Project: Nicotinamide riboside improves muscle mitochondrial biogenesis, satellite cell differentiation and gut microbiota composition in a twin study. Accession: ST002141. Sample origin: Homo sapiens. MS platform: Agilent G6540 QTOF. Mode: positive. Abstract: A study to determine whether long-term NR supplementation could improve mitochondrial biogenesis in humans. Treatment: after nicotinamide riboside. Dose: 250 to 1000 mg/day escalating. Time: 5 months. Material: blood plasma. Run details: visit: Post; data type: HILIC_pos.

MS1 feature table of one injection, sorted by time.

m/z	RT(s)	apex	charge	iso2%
428.381	75	6.1e2	-	-
244.262	75	4.0e2	-	-
717.553	76	1.1e3	1	-
612.247	76	1.1e3	-	-
537.535	76	1.0e3	-	-
578.416	76	7.8e2	1	-
325.200	76	4.5e2	-	-
74.096	76	4.4e2	-	-
591.318	76	1.1e3	-	-
609.228	76	1.0e3	-	-
243.288	76	8.2e2	-	-
428.336	76	8.2e2	-	-
619.259	76	7.7e2	-	-
999.674	76	7.3e2	1	-
596.365	76	7.3e2	-	-
1029.682	76	5.4e2	-	-
598.317	76	5.3e2	-	-
598.386	76	5.3e2	-	-
732.555	76	5.0e2	-	-
385.350	76	4.9e2	-	-
206.190	76	4.6e2	-	-
503.333	76	4.2e2	-	-
558.297	77	1.6e3	1	-
591.453	77	1.0e3	-	-
212.146	77	1.0e3	-	-
195.148	77	6.5e2	-	-
538.537	77	6.2e2	-	-
214.182	77	5.5e2	-	-
466.328	78	1.4e3	1	-
590.454	78	1.3e3	-	-
372.272	78	5.3e2	-	-
422.347	78	5.1e2	-	-
975.676	78	4.7e2	-	-
181.168	78	4.6e2	-	-
595.257	78	1.5e3	1	-
128.082	78	1.1e3	-	-
152.071	78	9.9e2	-	-
574.316	78	8.3e2	-	-
256.176	78	5.7e2	-	-
1253.900	78	4.4e2	1	-
1013.655	79	2.1e3	1	-
585.229	79	1.2e3	-	-
586.233	79	9.7e2	-	-
601.470	79	6.4e2	-	-
153.139	79	6.1e2	-	-
1081.562	79	4.9e2	-	-
720.576	79	4.7e2	-	-
365.343	79	4.0e2	-	-
716.549	79	3.9e2	-	-
989.658	79	1.6e3	-	-
590.322	79	1.0e3	-	-
312.326	79	8.3e2	-	-
691.542	79	7.7e2	-	-
590.379	79	7.3e2	-	-
312.155	79	5.8e2	-	-
365.347	79	5.3e2	-	-
1033.719	79	5.1e2	-	-
606.294	79	5.0e2	-	-
582.295	80	2.0e3	-	-
1111.670	80	1.8e3	-	-
1113.683	80	1.8e3	1	-
1061.658	80	1.1e3	1	-
1037.655	80	9.8e2	1	-
237.232	80	7.5e2	-	-
679.514	80	7.3e2	-	-
195.185	80	5.0e2	-	-
356.190	80	4.2e2	-	-
203.064	81	8.4e2	-	-
219.014	81	5.0e2	-	-
213.141	81	4.1e2	-	-
136.048	81	1.6e3	-	-
231.145	81	7.2e2	-	-
506.360	82	2.1e3	1	-
562.325	82	1.4e3	-	-
172.119	82	9.3e2	-	-
152.022	82	8.0e2	-	-
72.044	82	7.4e2	-	-
623.288	82	5.8e2	1	-
726.316	82	4.3e2	-	-
1083.667	82	7.5e2	-	-
416.314	82	5.2e2	-	-
672.288	83	1.7e3	1	-
536.405	83	1.6e3	-	-
302.196	83	1.1e3	-	-
776.510	83	7.9e2	1	-
151.061	83	7.6e2	-	-
810.992	83	6.9e2	-	-
1098.630	83	6.6e2	-	-
1587.035	83	5.5e2	1	-
1136.619	83	3.9e2	-	-
396.162	84	1.8e3	-	-
621.272	84	1.2e3	-	-
336.310	84	9.3e2	-	-
86.096	84	7.8e2	-	-
534.354	84	7.6e2	-	-
283.104	84	7.4e2	-	-
1071.167	84	6.9e2	-	-
1096.617	84	6.7e2	-	-
1081.654	84	5.9e2	1	-
217.015	84	1.6e3	-	-
1053.685	84	6.8e2	-	-
532.340	84	6.3e2	-	-
756.552	84	5.5e2	-	-
1070.162	84	5.4e2	-	-
534.391	84	5.3e2	-	-
526.859	84	4.6e2	-	-
702.536	84	4.4e2	-	-
1279.914	85	4.5e2	-	-
1092.586	85	4.4e2	-	-
1559.001	86	1.6e3	1	109
619.256	86	9.0e2	1	-
1105.607	86	8.7e2	1	-
104.107	86	7.2e2	-	-
795.471	86	5.3e2	-	-
963.640	86	1.6e3	-	-
1043.132	86	9.8e2	-	-
1054.634	86	9.6e2	2	-
1053.630	86	8.9e2	-	-
1068.581	86	6.8e2	-	-
409.372	86	5.6e2	-	-
782.964	87	8.2e2	2	-
1532.984	87	7.9e2	1	-
1042.129	87	7.4e2	-	-
257.113	87	5.1e2	-	-
1031.133	87	1.3e3	2	-
670.328	87	7.0e2	-	-
200.139	87	5.6e2	-	-
782.463	87	4.7e2	-	-
1277.897	87	4.5e2	1	-
1280.919	87	4.0e2	-	-
1018.129	88	1.9e3	1	-
313.274	88	1.4e3	-	-
1508.984	88	1.4e3	1	-
186.123	88	1.3e3	-	-
554.393	88	9.5e2	-	-
599.438	88	7.8e2	-	-
1254.901	88	5.0e2	1	-
534.794	88	4.6e2	-	-
862.625	88	4.5e2	-	-
1525.965	88	4.3e2	-	-
1044.585	89	1.7e3	1	21
1029.628	89	1.3e3	2	-
596.261	89	1.1e3	1	-
523.299	89	1.0e3	-	-
771.467	89	9.0e2	-	-
506.325	89	8.9e2	-	-
770.461	89	8.3e2	-	-
1484.990	89	7.5e2	-	-
808.584	89	6.1e2	-	-
1035.636	89	5.4e2	1	-
1539.922	89	4.5e2	-	-
811.609	89	4.4e2	-	-
595.256	89	1.7e3	-	-
1011.639	89	1.4e3	1	-
574.317	89	8.1e2	1	-
322.285	89	7.5e2	-	-
1081.570	89	6.1e2	-	-
384.772	89	5.8e2	-	-
251.184	89	5.7e2	-	-
208.134	90	1.3e3	-	-
585.228	90	1.1e3	-	-
586.232	90	8.5e2	-	-
476.311	90	5.0e2	-	-
178.159	90	4.4e2	-	-
540.306	90	4.4e2	-	-
480.309	90	1.6e3	-	-
975.649	90	1.3e3	1	-
1001.658	90	1.2e3	1	-
312.326	90	1.1e3	-	-
538.537	90	5.4e2	-	-
704.578	90	4.6e2	-	-
214.180	90	4.1e2	-	-
132.102	91	1.6e3	-	-
640.316	91	1.6e3	1	-
504.306	91	1.6e3	-	-
311.314	91	1.1e3	-	-
629.175	91	6.0e2	-	-
834.595	91	4.9e2	-	-
340.351	91	4.5e2	-	-
220.134	91	4.5e2	-	-
289.292	91	4.3e2	-	-
532.278	91	4.3e2	-	-
1126.508	91	4.2e2	-	-
732.550	91	4.2e2	-	-
711.101	92	9.3e2	-	-
336.315	92	9.0e2	-	-
632.182	92	7.2e2	-	-
127.086	92	4.8e2	-	-
307.146	92	4.1e2	-	-
347.314	92	4.0e2	-	-
181.083	92	2.0e3	-	-
282.280	92	7.5e2	-	-
630.181	92	6.3e2	-	-
210.160	92	5.7e2	-	-
709.102	92	5.5e2	-	-
111.091	92	4.2e2	-	-
160.097	92	4.0e2	-	-
339.345	93	1.7e3	-	-
159.028	93	1.1e3	-	-
229.198	93	6.5e2	-	-
364.308	93	5.3e2	-	-
285.296	93	5.2e2	-	-
301.116	93	4.5e2	-	-
480.344	93	1.5e3	-	-
158.154	93	1.5e3	-	-
226.182	93	7.6e2	-	-
440.277	93	6.4e2	-	-
322.282	93	6.1e2	-	-
679.512	93	5.1e2	-	-
813.007	93	4.9e2	-	-
300.201	93	4.9e2	-	-
713.101	93	4.3e2	-	-
227.174	94	1.3e3	-	-
506.264	94	1.1e3	-	-
199.129	94	7.6e2	-	-
243.134	94	6.8e2	-	-
604.152	94	6.6e2	-	-
450.299	94	6.6e2	-	-
546.286	94	4.6e2	-	-
181.134	94	4.2e2	-	-
325.202	94	4.2e2	-	-
306.279	94	4.1e2	-	-
237.232	94	4.0e2	-	-
935.609	95	1.6e3	1	-
537.534	95	1.3e3	-	-
602.153	95	5.7e2	-	-
786.972	95	5.6e2	-	-
122.055	95	5.6e2	-	-
683.067	95	4.9e2	-	-
257.224	95	4.4e2	-	-
603.146	95	4.2e2	-	-
90.935	95	4.1e2	-	-
391.342	95	7.4e2	-	-
146.028	95	6.4e2	-	-
218.077	95	4.2e2	-	-
464.283	96	1.6e3	-	-
761.590	96	6.4e2	-	-
707.493	96	5.7e2	-	-
251.154	96	4.7e2	-	-
557.199	97	3.9e2	-	-
150.127	97	3.9e2	-	-
156.114	97	5.1e2	-	-
148.111	97	5.0e2	-	-
585.232	97	4.5e2	-	-
466.293	98	1.1e3	-	-
257.221	98	6.0e2	-	-
162.127	98	4.8e2	-	-
710.205	98	4.8e2	-	-
359.120	98	4.5e2	-	-
198.159	98	4.2e2	-	-
257.150	98	2.0e3	-	-
312.157	98	9.4e2	-	-
279.132	98	7.4e2	-	-
761.582	98	5.2e2	-	-
440.386	98	4.4e2	-	-
454.330	99	1.1e3	-	-
409.368	99	7.1e2	-	-
292.154	99	5.8e2	-	-
280.238	100	4.5e2	-	-
365.346	100	4.3e2	-	-
141.958	100	4.1e2	-	-
109.076	101	6.9e2	-	-
142.122	101	5.5e2	-	-
688.527	101	5.0e2	-	-
466.329	101	2.0e3	-	-
488.310	101	5.6e2	-	-
702.532	101	5.0e2	-	-
290.285	101	4.7e2	-	-
174.127	101	4.4e2	-	-
199.181	101	4.0e2	-	-
464.312	102	1.3e3	-	-
122.054	102	8.7e2	-	-
777.693	102	8.4e2	-	-
322.287	102	6.5e2	-	-
244.192	103	1.3e3	-	-
541.451	103	7.0e2	-	-
498.408	103	5.3e2	-	-
176.145	103	3.8e2	-	-
267.133	103	8.5e2	-	-
173.080	103	6.4e2	-	-
302.197	103	6.1e2	-	-
154.072	103	5.5e2	-	-
245.190	103	4.5e2	-	-
382.379	103	4.5e2	-	-
585.477	103	4.3e2	-	-
245.149	104	1.9e3	-	-
351.328	104	7.9e2	-	-
391.284	104	7.8e2	-	-
132.065	104	5.7e2	-	-
289.185	104	4.4e2	-	-
337.319	104	3.9e2	-	-
386.122	104	3.8e2	-	-
243.185	104	1.5e3	-	-
363.310	104	7.9e2	-	-
195.148	104	7.6e2	-	-
358.094	104	6.8e2	-	-
528.307	104	5.4e2	-	-
548.274	104	4.9e2	-	-
289.293	104	4.8e2	-	-
347.315	104	4.6e2	-	-
469.307	105	6.2e2	-	-
300.200	105	5.8e2	-	-
229.199	105	5.1e2	-	-
524.275	106	1.3e3	-	-
226.178	106	7.8e2	-	-
195.185	106	7.3e2	-	-
534.315	106	6.6e2	-	-
221.094	106	6.6e2	-	-
262.253	106	5.3e2	-	-
89.060	106	4.8e2	-	-
372.273	106	4.7e2	-	-
283.139	106	4.4e2	-	-
214.180	106	4.3e2	-	-
183.113	106	7.8e2	-	-
325.202	106	6.0e2	-	-
272.233	106	5.3e2	-	-
265.085	106	4.4e2	-	-
385.349	107	6.7e2	-	-
170.129	107	3.9e2	-	-
166.073	108	1.4e3	-	-
504.307	108	7.9e2	1	-
243.132	108	7.5e2	-	-
316.321	108	5.3e2	-	-
133.076	108	4.8e2	-	-
512.335	108	2.1e3	1	-
438.298	108	2.0e3	-	-
482.324	108	1.6e3	1	-
541.369	108	8.7e2	-	-
226.182	108	6.2e2	-	-
141.103	108	4.7e2	-	-
460.280	108	4.5e2	-	-
322.285	109	5.5e2	-	-
333.300	109	8.2e2	-	-
256.174	109	4.6e2	-	-
266.109	109	3.8e2	-	-
604.384	110	5.5e2	-	-
230.137	110	5.2e2	-	-
675.676	110	4.5e2	-	-
134.117	111	1.6e3	-	-
279.169	111	9.1e2	-	-
542.317	111	4.4e2	-	-
218.077	111	3.9e2	-	-
226.083	111	1.2e3	-	-
612.322	111	7.4e2	-	-
527.319	111	7.0e2	-	-
214.181	111	5.4e2	-	-
257.222	111	5.2e2	-	-
243.205	111	4.6e2	-	-
410.348	111	4.2e2	-	-
145.134	112	1.5e3	-	-
394.315	112	5.2e2	-	-
162.127	112	4.4e2	-	-
601.469	112	4.3e2	-	-
500.275	112	1.7e3	1	-
227.171	112	1.2e3	-	-
372.275	112	5.4e2	-	-
111.091	112	4.6e2	-	-
260.070	113	1.6e3	-	-
227.174	113	1.3e3	-	-
309.299	113	7.5e2	-	-
142.088	113	7.2e2	-	-
265.116	113	4.7e2	-	-
128.027	113	4.7e2	-	-
290.285	113	4.0e2	-	-
810.602	113	4.0e2	-	-
308.295	114	2.0e3	-	-
243.135	114	1.8e3	-	-
322.287	114	6.8e2	1	-
172.096	114	5.3e2	-	-
337.274	114	4.3e2	-	-
153.066	114	3.9e2	-	-
199.083	114	1.1e3	-	-
391.339	114	5.3e2	-	-
538.352	114	5.0e2	-	-
354.338	114	4.0e2	-	-
664.457	115	1.2e3	-	-
139.050	115	1.2e3	-	-
100.050	115	7.0e2	-	-
222.113	115	5.9e2	-	-
485.359	115	5.2e2	-	-
172.956	115	4.4e2	-	-
462.320	115	3.9e2	-	-
454.292	115	2.0e3	1	-
143.154	115	1.5e3	-	-
336.316	115	1.1e3	-	-
239.149	115	7.5e2	-	-
168.123	115	7.4e2	-	-
114.091	115	7.2e2	-	-
181.133	115	7.2e2	-	-
181.071	115	5.7e2	-	-
210.160	115	5.5e2	-	-
396.357	115	5.4e2	-	-
626.300	116	1.8e3	1	-
476.276	116	8.5e2	-	-
530.325	116	7.8e2	-	-
229.197	116	5.9e2	-	-
171.149	116	4.3e2	-	-
145.985	117	7.7e2	-	-
234.221	117	6.5e2	-	-
199.179	117	4.7e2	-	-
